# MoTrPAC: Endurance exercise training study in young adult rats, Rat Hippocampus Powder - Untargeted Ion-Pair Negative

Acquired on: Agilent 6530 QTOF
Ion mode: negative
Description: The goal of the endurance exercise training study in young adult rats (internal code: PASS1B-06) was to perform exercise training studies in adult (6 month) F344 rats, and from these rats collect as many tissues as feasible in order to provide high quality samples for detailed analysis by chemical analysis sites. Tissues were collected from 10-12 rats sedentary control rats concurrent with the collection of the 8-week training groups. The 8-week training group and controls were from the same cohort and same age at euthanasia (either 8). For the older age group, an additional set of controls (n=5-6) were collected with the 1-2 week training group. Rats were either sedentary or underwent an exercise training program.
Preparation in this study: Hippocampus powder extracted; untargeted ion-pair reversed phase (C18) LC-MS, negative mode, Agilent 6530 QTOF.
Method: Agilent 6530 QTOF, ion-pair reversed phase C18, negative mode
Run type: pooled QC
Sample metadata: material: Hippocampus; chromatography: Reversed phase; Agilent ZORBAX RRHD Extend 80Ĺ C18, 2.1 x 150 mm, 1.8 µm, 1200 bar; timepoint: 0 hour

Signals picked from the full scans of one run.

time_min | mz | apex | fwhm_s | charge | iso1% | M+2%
16.04 | 506.325 | 2.2e3 | 10 | - | - | -
16.04 | 948.552 | 2.1e3 | 8 | 1 | 68 | -
16.04 | 586.222 | 1.9e3 | 9 | - | - | -
16.04 | 923.865 | 1.6e3 | 8 | - | - | -
16.04 | 828.611 | 1.4e3 | 7 | - | - | -
16.04 | 589.195 | 1.3e3 | 9 | - | - | -
16.05 | 501.243 | 3.0e3 | 8 | 1 | 36 | -
16.05 | 508.341 | 2.2e3 | 9 | - | - | -
16.05 | 1056.818 | 2.1e3 | 5 | 1 | 64 | -
16.05 | 437.145 | 2.0e3 | 8 | - | - | -
16.05 | 592.170 | 1.9e3 | 5 | - | - | -
16.05 | 506.327 | 1.8e3 | 9 | - | - | -
16.05 | 697.462 | 1.7e3 | 5 | 1 | 59 | -
16.05 | 893.679 | 1.6e3 | 5 | 1 | 51 | -
16.05 | 510.168 | 1.5e3 | 9 | - | - | -
16.05 | 930.562 | 1.2e3 | 15 | - | - | -
16.05 | 834.335 | 1.2e3 | 11 | - | - | -
16.05 | 753.336 | 1.2e3 | 9 | - | - | -
16.05 | 583.332 | 1.1e3 | 9 | - | - | -
16.05 | 1033.531 | 1.1e3 | 6 | - | - | -
16.05 | 1030.553 | 1.1e3 | 5 | - | - | -
16.07 | 425.189 | 3.7e3 | 8 | - | - | -
16.07 | 700.436 | 2.9e3 | 7 | 1 | 48 | -
16.07 | 942.601 | 1.3e3 | 7 | 1 | 76 | -
16.09 | 507.191 | 2.2e3 | 9 | - | - | -
16.09 | 423.218 | 1.8e3 | 9 | - | - | -
16.09 | 586.530 | 1.7e3 | 5 | - | - | -
16.09 | 924.870 | 1.3e3 | 8 | - | - | -
16.09 | 886.546 | 1.1e3 | 11 | - | - | -
16.10 | 931.528 | 1.5e3 | 49 | - | - | -
16.10 | 583.243 | 1.3e3 | 10 | - | - | -
16.10 | 1182.197 | 1.2e3 | 16 | - | - | -
16.10 | 693.375 | 1.0e3 | 4 | - | - | -
16.12 | 696.347 | 2.0e3 | 8 | - | - | -
16.12 | 866.300 | 1.6e3 | 8 | - | - | -
16.12 | 609.487 | 1.2e3 | 6 | - | - | -
16.12 | 781.323 | 1.1e3 | 10 | - | - | -
16.12 | 568.316 | 1.1e3 | 16 | - | - | -
16.12 | 843.569 | 1.1e3 | 13 | - | - | -
16.12 | 495.300 | 1.1e3 | 17 | - | - | -
